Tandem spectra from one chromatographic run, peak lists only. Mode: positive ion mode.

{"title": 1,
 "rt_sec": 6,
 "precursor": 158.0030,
 "mz_array": [55.9352,70.9425,78.9977,88.9529,97.0081,106.9923,111.9687,125.0027,128.9510,129.9790,135.9454,146.9613,153.9559],
 "intensity_array": [15.6,11.1,10.9,5.5,42.3,27.4,15.2,100.0,7.8,10.7,4.4,10.4,5.6]}

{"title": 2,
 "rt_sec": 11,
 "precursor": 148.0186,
 "mz_array": [71.0812,120.0446,120.0808,130.0291,130.0861],
 "intensity_array": [31.5,41.5,30.8,100.0,75.8]}

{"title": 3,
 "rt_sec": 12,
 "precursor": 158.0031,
 "mz_array": [55.9352,70.9425,78.9977,97.0081,106.9923,111.9687,125.0027,128.9509,129.9791,146.9614,153.9559],
 "intensity_array": [13.1,6.0,9.9,41.0,24.0,9.5,100.0,6.7,7.3,8.1,5.6]}

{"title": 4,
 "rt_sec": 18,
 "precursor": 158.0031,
 "mz_array": [55.9353,70.9425,72.9379,78.9977,97.0081,106.9923,111.9687,112.0760,125.0028,128.9509,129.9790,135.9454,146.9615,153.9561],
 "intensity_array": [14.3,5.5,4.4,10.1,38.8,24.6,8.3,4.0,100.0,7.6,5.5,4.4,10.7,5.0]}

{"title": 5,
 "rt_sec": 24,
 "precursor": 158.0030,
 "mz_array": [55.9352,70.9425,78.9977,97.0081,106.9923,111.9687,112.0761,125.0027,128.9508,129.9790,135.9453,146.9613,153.9559],
 "intensity_array": [15.3,5.5,10.4,41.2,25.6,8.2,4.7,100.0,7.4,5.8,4.0,9.8,5.8]}

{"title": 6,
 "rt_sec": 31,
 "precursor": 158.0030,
 "mz_array": [55.9352,70.9426,72.9379,78.9977,97.0081,106.9923,111.9687,112.0761,125.0027,128.9509,129.9790,146.9613,153.9560],
 "intensity_array": [16.2,4.7,4.4,10.6,44.2,24.9,7.6,5.3,100.0,7.5,5.3,9.3,5.3]}

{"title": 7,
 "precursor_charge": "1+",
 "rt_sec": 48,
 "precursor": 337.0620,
 "mz_array": [62.9824,80.9485,82.9455,90.9771,96.9223,132.0032,138.0526,146.0191,175.0454,178.0090,203.0764,204.0244,208.8912,217.0562,218.9194,221.0872,233.0514,247.0666,261.0462,278.8936,279.0559,337.0619],
 "intensity_array": [3.4,12.5,12.5,2.8,2.9,9.2,3.6,3.9,3.9,2.6,5.8,10.8,1.8,2.5,4.3,1.8,2.6,2.8,1.8,2.2,9.0,100.0]}

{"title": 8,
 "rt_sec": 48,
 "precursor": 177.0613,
 "mz_array": [80.9943,90.9770,91.0334,93.8732,102.1398,116.8913,159.0139,159.9982,177.0609],
 "intensity_array": [2.7,10.9,3.0,2.5,3.0,7.4,4.5,9.5,100.0]}

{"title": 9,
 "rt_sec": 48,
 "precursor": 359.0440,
 "mz_array": [62.9825,96.9222,106.9509,112.8960,114.8933,132.0033,134.0189,138.0524,146.0187,160.0346,191.0399,199.9904,204.0243,226.0061,232.8965,255.0326,257.0481,269.0481,287.0589,301.0377,315.0532,359.0433],
 "intensity_array": [8.9,21.7,1.4,5.8,4.1,7.8,1.7,2.4,3.4,1.3,1.6,8.1,7.1,1.9,9.0,4.0,4.0,24.4,4.4,6.8,1.6,100.0]}

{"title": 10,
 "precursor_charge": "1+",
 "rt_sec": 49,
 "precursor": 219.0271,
 "mz_array": [80.9485,82.9456,90.9772,159.0505,177.0607,219.0267],
 "intensity_array": [8.9,100.0,23.3,9.4,5.3,40.2]}

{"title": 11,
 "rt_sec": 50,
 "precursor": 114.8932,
 "mz_array": [58.0660,70.0659,84.0818,114.8934],
 "intensity_array": [7.9,61.7,4.4,100.0]}

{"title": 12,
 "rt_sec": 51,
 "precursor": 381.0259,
 "mz_array": [62.9825,80.9485,82.9455,132.0033,164.9300,171.9956,191.0394,199.9906,200.8592,200.9066,203.0530,204.0245,207.0142,226.0052,255.0327,269.0482,309.0407,323.0199,335.0193,337.0354,353.0311,381.0253],
 "intensity_array": [13.2,9.2,13.4,4.0,9.8,3.0,1.8,23.8,9.4,1.7,1.5,1.6,6.0,1.8,12.7,4.9,1.7,9.1,1.8,4.9,2.2,100.0]}

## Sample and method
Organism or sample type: Homo sapiens
Study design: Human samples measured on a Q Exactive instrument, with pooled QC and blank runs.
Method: Q Exactive
Title: data grenoble-08-06-2020-blabla
Keywords: chu
